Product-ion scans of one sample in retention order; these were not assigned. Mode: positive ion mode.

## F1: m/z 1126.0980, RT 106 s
185.110:0.053
188.070:0.833
189.075:0.042
205.098:1.000
206.102:0.165
209.117:0.065
299.010:0.039
321.932:0.038
492.055:0.056
521.731:0.063
526.095:0.053
565.965:0.047
644.007:0.072
677.986:0.033
789.987:0.046
871.187:0.029
886.213:0.034
921.990:0.299
923.016:0.036
941.049:0.039
964.581:0.046
1090.998:0.040

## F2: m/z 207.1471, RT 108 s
159.081:0.098
160.095:0.299
171.060:0.083
179.019:0.177
188.067:0.180
189.076:1.000
189.146:0.056
190.071:0.073
191.070:0.102

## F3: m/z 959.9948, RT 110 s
183.101:1.000
338.963:0.620
341.214:0.402
446.907:0.392
538.829:0.435
638.575:0.348
742.895:0.250
752.714:0.348
758.932:0.620
780.909:0.283
817.740:0.239
827.014:0.533
856.596:0.130
934.219:0.261
943.996:0.370
957.959:0.837

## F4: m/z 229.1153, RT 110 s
117.068:0.270
118.084:0.407
183.113:1.000
211.109:0.327
213.106:0.181

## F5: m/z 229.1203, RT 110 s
84.044:0.140
109.104:0.197
116.069:0.175
118.085:0.486
130.971:0.126
151.110:0.097
155.118:0.135
183.111:1.000
184.114:0.092
185.062:0.116
186.970:0.092
193.119:0.111
204.968:0.204
223.028:0.149

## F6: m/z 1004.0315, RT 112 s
129.049:0.129
180.068:0.061
398.973:0.071
436.969:0.086
451.980:0.134
514.953:0.084
612.008:0.094
621.016:0.084
645.040:0.073
659.973:0.114
671.180:0.081
678.007:0.048
683.099:0.124
776.714:0.157
783.838:0.061
806.799:0.137
922.023:0.137
934.824:0.104
943.990:1.000
944.114:0.061
945.006:0.246
960.210:0.122

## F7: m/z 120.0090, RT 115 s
119.058:0.258
119.084:0.240
120.010:1.000
120.027:0.355
120.080:0.378

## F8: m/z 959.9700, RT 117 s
182.964:0.150
224.086:0.229
279.159:0.046
288.997:0.117
312.841:0.258
394.955:0.112
457.788:0.092
623.022:0.117
632.699:0.225
714.966:0.213
716.022:0.075
781.958:0.150
856.478:0.088
957.986:0.213
958.109:0.133
959.966:1.000

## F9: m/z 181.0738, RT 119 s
113.963:0.116
131.971:0.067
152.951:0.082
162.071:0.110
170.960:0.104
181.073:1.000

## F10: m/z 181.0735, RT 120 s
139.095:0.138
163.054:0.105
165.108:0.085
181.075:1.000

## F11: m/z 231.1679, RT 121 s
115.073:0.217
139.109:0.088
140.996:0.166
155.112:0.190
185.100:0.037
195.108:0.275
205.019:0.122
213.112:0.075
214.092:0.156
231.169:1.000

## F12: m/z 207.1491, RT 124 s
122.095:0.177
189.018:0.100
191.130:0.058
200.981:0.100
207.148:1.000

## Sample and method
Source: Homo sapiens
Instrument: maXis
Study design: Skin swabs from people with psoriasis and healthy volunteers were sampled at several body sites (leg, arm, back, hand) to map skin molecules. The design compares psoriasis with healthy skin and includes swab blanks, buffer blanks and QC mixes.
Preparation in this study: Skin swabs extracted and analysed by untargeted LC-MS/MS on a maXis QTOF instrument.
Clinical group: psoriasis
Material: skin swab
Dataset: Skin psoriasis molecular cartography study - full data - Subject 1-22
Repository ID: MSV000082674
